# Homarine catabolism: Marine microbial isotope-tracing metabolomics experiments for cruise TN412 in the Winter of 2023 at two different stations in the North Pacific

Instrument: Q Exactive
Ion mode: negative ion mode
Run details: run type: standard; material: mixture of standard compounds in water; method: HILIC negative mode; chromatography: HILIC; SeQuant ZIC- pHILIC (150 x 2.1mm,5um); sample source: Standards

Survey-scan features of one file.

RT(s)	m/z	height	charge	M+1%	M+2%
315	78.918	6.1e4	-	-	-
315	79.956	3.1e4	-	-	-
317	61.036	7.9e4	-	-	-
317	123.928	3.4e4	-	-	-
318	473.283	6.8e4	-	-	-
318	86.024	3.5e4	-	-	-
319	128.034	8.9e4	-	-	-
319	116.933	4.6e4	-	-	-
319	93.016	3.8e4	-	-	-
321	212.017	6.5e4	-	-	-
322	283.629	5.0e4	-	-	-
322	186.001	4.7e4	-	-	-
322	117.018	3.6e4	-	-	-
323	135.043	1.6e5	-	-	-
323	156.028	5.1e4	-	-	-
324	122.967	1.6e5	-	-	-
325	170.023	3.3e4	-	-	-
326	61.027	7.6e4	-	-	-
327	226.961	4.2e4	-	-	-
327	123.901	3.8e4	-	-	-
328	151.039	5.1e4	-	-	-
328	96.959	3.6e4	-	-	-
329	141.000	1.5e5	-	-	-
330	325.185	4.4e4	-	-	-
331	144.975	5.4e4	-	-	-
332	334.897	7.9e4	-	-	-
333	83.024	6.8e4	-	-	-
333	319.140	3.6e4	-	-	-
333	111.019	3.1e4	-	-	-
334	61.005	5.8e4	-	-	-
334	227.202	5.3e4	-	-	-
334	115.003	5.1e4	-	-	-
335	283.629	4.9e4	-	-	-
338	111.044	3.0e4	-	-	-
338	116.933	4.4e4	-	-	-
341	226.958	3.4e4	-	-	-
342	212.132	7.1e4	-	-	-
342	103.039	5.0e4	-	-	-
342	157.012	4.6e4	-	-	-
343	250.037	4.3e4	-	-	-
344	115.075	1.9e5	-	-	-
345	211.882	1.5e5	-	-	-
345	151.039	4.8e4	-	-	-
345	117.018	4.2e4	-	-	-
346	473.283	6.2e4	-	-	-
346	281.249	3.8e4	-	-	-
347	300.871	3.8e4	-	-	-
348	61.027	8.7e4	-	-	-
348	261.960	7.8e4	-	-	-
348	377.983	5.7e4	-	-	-
349	316.739	1.0e5	-	-	-
349	215.837	9.7e4	-	-	-
349	211.279	6.3e4	-	-	-
349	217.836	5.7e4	-	-	-
350	206.163	4.4e4	-	-	-
355	250.037	3.6e4	-	-	-
356	61.027	1.0e5	-	-	-
356	319.140	5.3e4	-	-	-
357	159.066	4.3e4	-	-	-
358	146.965	1.7e5	-	-	-
358	226.957	4.6e4	-	-	-
361	109.040	7.5e4	-	-	-
361	111.019	5.2e4	-	-	-
361	91.029	5.0e4	-	-	-
361	93.017	3.7e4	-	-	-
362	86.024	4.6e4	-	-	-
363	103.039	4.4e4	-	-	-
364	283.629	5.1e4	-	-	-
370	293.176	7.6e4	-	-	-
370	61.036	7.4e4	-	-	-
370	61.027	6.7e4	-	-	-
371	61.027	7.5e4	-	-	-
372	311.169	4.7e4	-	-	-
373	212.017	7.8e4	-	-	-
373	109.040	7.4e4	-	-	-
373	184.007	5.0e4	-	-	-
375	206.163	4.2e4	-	-	-
377	151.039	4.2e4	-	-	-
377	111.019	3.9e4	-	-	-
377	133.032	3.2e4	-	-	-
379	103.039	5.1e4	-	-	-
379	226.953	4.7e4	-	-	-
380	103.028	9.1e4	-	-	-
381	131.070	1.0e5	-	-	-
382	71.013	7.3e4	-	-	-
383	311.169	4.8e4	-	-	-
384	77.968	3.1e4	-	-	-
384	122.071	2.8e4	-	-	-
385	212.132	6.3e4	-	-	-
386	154.087	7.5e4	-	-	-
386	99.044	2.8e4	-	-	-
387	238.128	6.8e4	-	-	-
387	221.154	5.6e4	-	-	-
388	96.959	5.0e4	-	-	-
388	117.018	3.6e4	-	-	-
389	99.008	4.9e4	-	-	-
389	325.185	3.3e4	-	-	-
389	157.050	2.6e4	-	-	-
391	184.007	4.9e4	-	-	-
391	135.030	4.0e4	-	-	-
